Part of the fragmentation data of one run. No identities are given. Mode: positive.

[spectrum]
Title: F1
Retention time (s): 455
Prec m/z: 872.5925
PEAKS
99.040 5
105.034 6
107.084 6
121.101 8
123.116 6
125.129 7
135.115 7
153.124 5
169.101 5
177.163 5
197.155 6
209.114 6
217.157 5
273.259 6
309.276 100
310.281 31
311.275 6
325.149 6
329.202 6
333.196 6
353.235 7
365.142 7
475.345 6
728.363 6
768.577 8
855.615 21
856.619 7
869.627 6

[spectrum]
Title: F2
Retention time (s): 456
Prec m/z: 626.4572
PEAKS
96.086 7
109.066 6
109.099 7
133.084 6
149.094 6
154.070 8
155.106 6
199.122 7
239.157 6
242.260 6
261.909 6
277.194 6
283.261 32
284.263 10
295.230 6
301.221 6
307.297 6
325.701 7
365.139 8
388.256 7
389.236 6
439.367 6
545.401 100
546.403 33
547.409 6
609.450 14
610.456 9
612.451 6

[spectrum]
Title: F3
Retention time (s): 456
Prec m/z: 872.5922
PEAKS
89.056 4
137.094 4
164.145 5
197.189 4
309.278 100
310.280 21
311.281 6
325.199 6
343.149 6
365.151 5
389.233 4
399.247 4
485.293 4
485.354 6
577.094 4
735.377 6
855.602 21
856.600 8
857.609 6
870.527 5

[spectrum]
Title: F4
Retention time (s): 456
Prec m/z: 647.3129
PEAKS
142.936 21
149.059 20
155.099 14
171.118 14
195.056 36
239.076 28
243.116 35
287.149 17
317.710 14
326.211 15
337.102 94
347.247 23
365.138 15
391.279 16
392.284 15
440.326 16
445.282 14
455.332 14
481.363 14
523.364 16
527.389 100
528.392 50
543.382 25
546.408 16
547.416 14
567.373 19
639.447 21
645.462 16

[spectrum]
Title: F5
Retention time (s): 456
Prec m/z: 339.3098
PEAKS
92.057 4
105.030 4
107.084 4
111.078 5
111.114 4
113.093 9
121.100 5
135.115 9
137.133 6
139.112 9
149.131 10
153.127 9
163.145 6
167.141 5
171.134 5
181.159 6
196.176 5
197.180 5
205.195 10
215.175 5
233.230 8
251.238 5
261.209 5
295.090 5
313.184 5
321.308 6
322.322 9
337.103 100

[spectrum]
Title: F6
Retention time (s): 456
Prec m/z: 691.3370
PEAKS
142.938 8
178.114 6
225.119 6
239.090 7
243.115 12
261.109 7
265.094 6
275.196 7
287.143 12
311.294 6
337.101 10
338.105 8
341.190 7
353.078 6
353.159 6
361.238 7
365.139 10
366.134 9
571.416 100
572.420 28
573.420 8
587.407 10
590.429 18
591.433 8
611.417 8
687.519 6
688.546 7
688.920 6

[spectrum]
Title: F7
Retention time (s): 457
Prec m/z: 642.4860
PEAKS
137.136 25
142.932 25
149.065 27
170.194 26
195.059 28
203.070 27
247.240 25
284.192 25
299.299 25
309.198 34
343.316 58
347.245 34
353.301 26
365.134 53
366.134 28
371.215 26
377.277 25
463.303 25
507.210 24
527.394 77
545.398 67
546.408 30
561.371 35
625.488 100
626.484 73
627.497 44
636.945 39
640.169 24

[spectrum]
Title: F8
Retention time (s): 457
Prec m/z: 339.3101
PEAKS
107.084 5
153.126 5
163.075 4
167.139 4
191.179 4
195.175 6
239.235 9
257.245 15
303.302 11
321.312 12
337.102 100

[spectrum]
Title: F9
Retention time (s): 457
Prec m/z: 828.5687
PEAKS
97.101 5
121.099 8
138.913 6
148.042 5
166.066 5
173.152 13
213.107 6
243.179 6
247.177 6
279.094 6
289.235 7
291.224 6
309.278 100
310.280 40
311.283 6
359.902 6
379.320 8
401.296 9
465.355 8
495.376 6
631.786 6
811.574 24
812.575 7
824.570 6
825.575 8
825.956 9
826.533 7
826.586 7

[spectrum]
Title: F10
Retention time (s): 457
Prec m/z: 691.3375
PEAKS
173.129 10
179.105 12
195.059 16
237.063 11
239.087 14
275.215 10
296.198 11
313.271 12
337.104 11
379.318 31
427.354 15
483.377 11
527.385 13
571.418 100
572.417 33
573.428 19
587.412 14
589.429 12
590.429 30
591.429 16
592.443 18
611.470 19
612.465 13
612.491 12
675.527 12
676.385 11
688.479 13
689.470 18

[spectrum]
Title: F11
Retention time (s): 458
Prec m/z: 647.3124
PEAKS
125.000 18
133.086 28
135.048 21
177.112 21
239.083 24
250.113 24
287.141 23
309.151 30
311.166 18
327.209 23
329.302 45
337.102 36
337.220 19
338.102 23
379.315 100
525.314 26
527.390 84
528.391 20
567.444 83
568.449 18
602.426 29
607.428 24
625.438 21
631.420 20
643.520 25
644.439 23
645.386 22
645.449 27

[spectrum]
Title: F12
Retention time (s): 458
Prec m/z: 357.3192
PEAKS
97.103 6
105.033 29
105.069 5
111.082 5
123.115 4
125.129 5
139.109 10
149.132 10
153.126 9
157.118 6
163.074 100
164.081 6
167.142 5
171.139 6
177.161 5
205.193 6
223.206 9
237.217 5
303.300 5
321.313 15
322.322 6
331.217 4
355.276 5

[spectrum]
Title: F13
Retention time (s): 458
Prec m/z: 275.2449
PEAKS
103.075 6
117.088 6
237.220 5
257.246 100
258.248 17

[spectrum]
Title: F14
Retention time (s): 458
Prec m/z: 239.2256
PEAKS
87.000 7
91.056 8
93.070 7
95.083 81
97.101 25
99.115 7
105.032 7
109.066 7
109.100 100
110.103 18
111.118 6
117.087 6
123.115 28
124.046 8
125.127 7
127.110 7
137.130 15
151.142 12
156.986 7
163.071 39
164.072 8
165.076 6
165.164 8
179.174 6
185.131 8
201.190 7
215.931 6
221.225 7

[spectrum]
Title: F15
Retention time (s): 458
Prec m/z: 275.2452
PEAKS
103.073 8
117.090 4
257.245 100
258.250 23

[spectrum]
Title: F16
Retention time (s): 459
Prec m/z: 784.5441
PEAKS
105.069 7
109.097 5
111.062 6
121.062 6
122.105 6
177.105 8
245.224 6
295.196 6
309.276 100
310.280 38
345.158 6
365.130 7
413.337 6
417.039 6
436.321 6
438.251 6
454.331 6
513.300 10
531.335 15
541.982 6
571.410 7
767.549 26
768.548 9
780.421 8
781.419 10
781.477 10
782.483 7
782.641 6

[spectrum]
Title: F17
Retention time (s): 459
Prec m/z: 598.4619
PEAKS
95.052 12
105.032 11
119.085 22
136.048 12
144.032 12
147.079 12
177.114 12
208.184 13
221.137 19
230.140 12
239.172 12
239.249 13
279.190 12
293.276 12
301.210 46
317.151 16
371.242 12
451.330 12
492.330 12
547.406 12
578.370 13
581.460 100
582.340 13
582.464 33
592.926 27
593.427 21
595.376 17
595.418 25

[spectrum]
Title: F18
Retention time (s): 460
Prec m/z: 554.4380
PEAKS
105.102 6
121.100 6
133.127 16
136.129 5
137.172 6
177.165 9
178.171 8
195.198 5
211.167 5
212.272 6
221.211 17
239.226 7
281.216 5
282.301 6
283.265 6
295.294 6
301.302 10
327.304 51
332.333 6
387.469 7
480.495 6
510.524 7
537.605 100
538.609 52
539.609 11
539.698 5
544.151 6
552.598 6

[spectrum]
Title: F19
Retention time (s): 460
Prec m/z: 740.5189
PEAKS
91.084 8
97.131 9
133.127 8
141.155 9
149.168 9
161.149 9
161.187 10
164.162 9
192.245 9
221.259 8
227.190 14
233.240 9
263.201 8
273.250 9
309.375 100
310.381 38
311.381 9
337.209 19
344.219 8
365.252 16
387.353 9
397.405 8
426.869 8
525.532 9
723.752 54
724.760 16
737.623 8
737.666 12

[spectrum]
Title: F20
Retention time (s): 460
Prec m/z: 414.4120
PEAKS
93.098 54
107.105 65
108.122 70
131.129 59
155.150 65
159.161 65
171.170 51
175.165 54
199.197 54
221.218 73
222.966 76
258.326 51
266.242 51
281.339 65
287.280 62
327.325 57
331.326 51
342.252 51
348.222 51
359.907 62
371.305 57
372.360 73
383.345 68
394.469 51
399.459 54
411.440 51
412.444 100
412.492 100

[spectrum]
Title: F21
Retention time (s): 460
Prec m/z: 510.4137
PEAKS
133.168 15
177.224 12
221.279 6
283.352 32
284.356 9
493.722 100
494.724 28
495.735 5

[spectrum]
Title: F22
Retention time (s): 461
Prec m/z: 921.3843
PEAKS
105.099 61
111.113 24
123.119 29
177.201 100
178.204 25
183.215 20
201.240 19
320.130 17
377.432 25
378.440 16
399.434 38
400.431 14
509.668 25
545.580 81
546.302 18
546.583 21
566.322 30
578.663 16
599.665 31
600.665 15
678.408 34
745.795 14
790.488 29
791.502 22
799.897 22
800.904 27
918.062 27
919.047 42

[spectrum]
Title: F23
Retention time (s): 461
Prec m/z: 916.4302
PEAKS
105.098 28
105.132 4
111.111 17
123.123 10
136.065 4
177.201 100
178.206 12
179.212 4
183.211 4
201.238 8
377.433 31
378.440 11
379.446 5
441.506 6
504.704 9
509.667 5
545.577 6
566.330 6
577.665 17
578.663 12
599.661 11
658.386 5
705.788 9
724.816 4
777.897 10
799.898 6
900.011 12
901.012 5

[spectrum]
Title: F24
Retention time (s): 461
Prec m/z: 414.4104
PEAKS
107.137 22
143.182 12
157.195 10
163.178 13
185.116 10
186.224 12
187.141 10
192.220 10
237.221 14
247.099 12
272.837 12
296.228 11
396.669 100
397.673 48
398.678 9

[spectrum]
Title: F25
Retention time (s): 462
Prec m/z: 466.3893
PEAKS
133.127 15
151.142 8
177.169 9
195.187 6
221.205 5
239.224 36
240.225 6
449.523 100
450.528 26
451.529 8

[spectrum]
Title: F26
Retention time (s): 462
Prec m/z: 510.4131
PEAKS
105.061 6
110.072 8
117.127 6
125.038 6
131.088 7
133.124 13
177.172 12
197.178 6
206.175 6
233.255 6
237.296 6
265.250 6
273.188 7
277.199 6
283.262 43
291.288 6
347.317 6
361.444 6
373.827 7
384.361 6
400.336 6
437.464 6
450.456 8
450.489 7
493.564 100
494.443 8
494.568 28
508.502 6

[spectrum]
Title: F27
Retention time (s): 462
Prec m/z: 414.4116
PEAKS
92.086 24
97.129 27
107.103 100
107.122 32
131.120 26
133.026 26
144.138 24
146.138 24
151.195 26
161.182 28
169.069 30
184.138 24
188.091 24
192.179 23
194.055 28
213.238 26
220.281 25
237.244 25
239.300 23
298.352 23
328.841 27
351.324 23
362.371 23
397.399 52
399.439 36
411.348 25
411.451 41
412.496 44

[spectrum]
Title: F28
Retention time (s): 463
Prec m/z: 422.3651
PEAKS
133.085 17
177.109 7
195.121 44
196.124 6
211.239 4
299.293 5
339.288 5
340.289 6
405.356 100
406.359 19
407.362 4

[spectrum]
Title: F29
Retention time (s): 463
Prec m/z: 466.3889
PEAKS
133.084 15
153.158 4
177.107 12
211.234 8
221.140 4
239.146 31
240.153 7
299.294 5
317.827 4
411.330 6
423.328 6
449.381 100
450.383 32
451.387 9
452.391 7

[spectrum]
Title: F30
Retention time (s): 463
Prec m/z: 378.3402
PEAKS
107.068 12
127.148 11
133.085 39
134.088 6
141.162 11
142.935 6
144.974 6
151.095 100
152.098 7
153.129 6
155.174 6
209.155 7
211.241 14
223.098 6
241.224 6
255.266 6
267.154 6
299.284 9
300.282 5
319.247 5
337.094 5
361.330 97
362.333 29
363.305 5
363.335 5

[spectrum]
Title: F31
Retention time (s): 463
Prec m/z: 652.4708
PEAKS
121.068 5
141.037 4
145.096 5
149.094 4
149.135 5
155.113 4
189.151 5
227.126 5
255.206 5
262.215 4
267.154 5
303.195 5
308.246 5
309.277 23
310.283 7
326.211 4
337.101 100
338.106 19
339.107 8
339.283 9
365.133 13
371.220 7
428.358 5
449.343 5
472.337 5
551.400 4
617.475 5
635.473 12

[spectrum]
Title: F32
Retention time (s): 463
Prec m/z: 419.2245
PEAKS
133.084 28
151.091 5
171.133 5
177.114 7
195.120 39
196.122 5
299.296 5
339.285 42
340.286 8
343.321 5
405.356 100
406.353 13

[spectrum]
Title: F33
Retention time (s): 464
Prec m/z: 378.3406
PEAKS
133.084 31
151.095 100
152.098 9
153.099 5
211.241 5
299.293 5
361.329 73
362.333 19
363.333 4

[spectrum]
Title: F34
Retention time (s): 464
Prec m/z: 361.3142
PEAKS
105.031 28
106.036 5
151.096 8
163.074 100
164.076 15
339.217 4

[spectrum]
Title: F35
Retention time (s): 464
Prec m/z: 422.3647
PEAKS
107.065 6
117.090 5
131.047 5
133.085 22
141.161 5
170.991 5
172.144 5
177.108 11
178.117 11
178.164 5
195.120 89
196.123 8
205.109 5
212.241 5
213.162 10
223.124 5
251.043 7
251.204 6
252.042 6
299.290 10
339.286 8
340.288 20
341.289 8
361.327 8
363.312 6
405.355 100
406.360 26
407.351 8

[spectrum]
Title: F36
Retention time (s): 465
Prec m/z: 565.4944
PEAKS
107.084 5
121.099 6
199.168 5
247.240 15
265.251 100
266.254 14
283.261 34
284.264 7
529.496 13
530.500 6
547.506 6

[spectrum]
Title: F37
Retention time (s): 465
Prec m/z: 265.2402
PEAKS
97.059 6
97.101 7
107.084 6
109.098 14
110.104 6
112.118 5
115.112 6
121.100 9
123.114 10
125.131 6
127.105 5
135.114 22
137.132 5
139.112 6
139.145 7
149.132 15
150.132 6
151.145 12
163.144 8
165.089 5
165.162 11
167.173 6
169.155 6
177.162 9
183.169 5
247.240 100
248.240 13
259.117 6

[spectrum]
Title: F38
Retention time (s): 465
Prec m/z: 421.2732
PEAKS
105.067 16
109.099 11
114.986 11
121.112 11
123.114 12
144.993 10
177.110 12
179.108 11
195.120 24
215.023 11
217.192 11
239.104 10
251.041 27
255.215 11
327.311 12
339.285 100
340.187 12
340.287 21
341.289 15
342.986 11
357.195 11
365.325 13
383.330 39
384.337 33
401.343 13
402.347 11
405.356 35
419.269 25

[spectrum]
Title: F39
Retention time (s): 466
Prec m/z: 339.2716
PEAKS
105.031 8
116.984 4
124.989 4
163.076 6
183.067 5
223.213 6
303.312 6
337.102 100

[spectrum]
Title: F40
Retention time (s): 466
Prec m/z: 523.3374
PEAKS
93.086 13
97.082 16
105.093 13
121.121 14
139.101 15
163.141 14
170.807 13
203.175 13
225.226 12
227.221 12
234.154 13
241.235 12
248.196 13
277.132 12
277.222 13
299.323 17
309.330 45
310.334 39
311.305 13
313.325 19
325.280 17
343.211 13
344.261 13
425.401 13
520.468 18
521.304 37
521.432 100
521.544 14

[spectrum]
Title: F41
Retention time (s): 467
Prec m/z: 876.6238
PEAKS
111.102 41
117.110 43
121.127 39
133.105 80
139.169 39
195.145 38
197.147 38
260.284 38
283.302 41
357.253 38
361.392 39
365.200 98
385.273 38
399.277 41
404.282 64
412.273 39
433.419 39
439.411 61
449.214 36
465.409 56
535.457 38
697.643 36
815.750 56
859.778 100
861.787 54
874.008 36
874.207 36
874.688 36

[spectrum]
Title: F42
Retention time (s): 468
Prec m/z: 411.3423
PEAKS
95.104 44
107.067 33
107.090 32
108.067 30
115.070 37
119.109 33
128.084 30
144.108 44
161.153 30
165.187 32
175.051 40
175.169 30
186.138 41
195.137 43
197.083 30
199.188 30
207.172 27
352.366 30
388.261 32
393.423 25
395.433 100
396.489 89
409.399 21
409.464 32

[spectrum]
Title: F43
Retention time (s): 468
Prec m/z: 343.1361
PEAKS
105.050 27
105.070 6
106.053 6
123.064 8
163.102 100
163.174 6
164.100 11
165.105 7
199.205 6
206.171 7
223.276 5
229.134 6
233.194 6
249.234 5
267.200 6
305.288 8
310.257 6
340.788 5
341.326 5
341.368 11

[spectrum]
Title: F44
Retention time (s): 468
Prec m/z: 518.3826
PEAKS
95.083 16
97.103 7
105.074 6
110.104 6
124.082 6
125.095 11
171.100 6
191.072 6
227.056 6
227.079 6
227.126 53
228.130 11
243.121 29
244.123 9
245.136 100
246.139 13
260.155 6
267.157 6
313.272 58
314.273 23
331.279 6
341.320 6
481.347 34
482.357 12
483.364 66
484.369 18
485.362 7
516.371 7

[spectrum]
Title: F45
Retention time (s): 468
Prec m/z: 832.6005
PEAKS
110.062 40
110.102 46
111.113 42
117.090 44
133.085 52
135.115 40
170.993 46
210.136 42
227.126 40
231.199 46
237.160 42
247.171 50
249.219 40
266.161 46
293.688 50
309.196 46
345.217 46
384.427 40
431.189 44
521.341 100
522.346 79
539.250 46
541.389 42
650.532 44
771.584 42
815.607 73
816.605 79
817.604 50

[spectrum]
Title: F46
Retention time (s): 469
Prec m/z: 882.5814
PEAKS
91.052 45
96.924 55
99.079 43
100.908 55
121.110 39
127.112 45
133.085 41
203.160 53
209.031 39
222.077 41
227.057 39
255.177 41
263.085 49
285.030 45
333.138 45
365.141 43
373.201 43
389.330 47
441.271 43
469.362 43
537.368 41
539.321 39
603.485 47
773.335 49
866.174 43
878.661 100
879.673 63
880.664 65

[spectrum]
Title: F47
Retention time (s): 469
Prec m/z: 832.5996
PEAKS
111.118 9
113.131 11
117.089 15
133.085 20
143.110 10
161.093 11
161.115 12
169.196 9
171.107 9
177.111 19
221.139 15
265.158 13
269.281 14
283.172 11
287.091 10
313.307 22
337.101 17
343.148 10
357.331 21
375.343 9
489.349 12
521.342 44
522.345 20
523.360 24
815.608 100
816.607 56
817.614 10
830.579 11

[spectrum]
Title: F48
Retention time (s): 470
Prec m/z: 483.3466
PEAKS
109.101 19
111.078 19
125.096 45
126.103 22
133.089 22
141.112 24
149.135 19
151.094 17
169.160 18
171.099 89
189.109 30
196.126 23
198.099 21
201.153 24
227.124 91
227.241 23
239.145 38
239.233 24
240.240 21
405.360 20
427.355 28
435.365 22
436.367 37
437.370 24
445.358 45
467.375 25
480.377 28
481.363 100

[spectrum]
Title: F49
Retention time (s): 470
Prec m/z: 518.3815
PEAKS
123.078 5
125.096 8
227.125 61
228.127 11
245.136 33
246.141 6
247.137 4
313.271 35
314.274 10
481.352 10
482.349 6
483.366 100
484.368 35
485.373 10

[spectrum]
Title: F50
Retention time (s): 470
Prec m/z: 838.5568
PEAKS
141.110 8
145.062 8
146.106 8
167.111 9
173.147 8
240.111 9
241.212 9
319.139 8
337.101 17
338.096 16
365.133 11
366.140 8
367.138 8
437.840 8
444.840 9
497.384 9
521.344 8
522.352 8
523.357 100
524.362 24
525.356 17
534.426 8
554.300 8
830.117 9
834.629 13
835.552 9
835.639 51
836.646 14

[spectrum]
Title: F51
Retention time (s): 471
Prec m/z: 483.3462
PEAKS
90.066 33
95.085 48
107.083 33
123.118 34
125.092 39
141.111 56
159.115 33
171.102 62
181.114 33
189.111 100
195.119 42
201.148 38
223.064 39
227.119 38
241.246 33
267.183 39
269.140 38
298.072 33
325.267 34
339.702 33
419.328 33
435.362 62
463.396 52
464.402 33
465.328 34
480.382 33
481.367 53
481.434 34

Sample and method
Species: Homo sapiens
MS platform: maXis
Material: skin swab
Title: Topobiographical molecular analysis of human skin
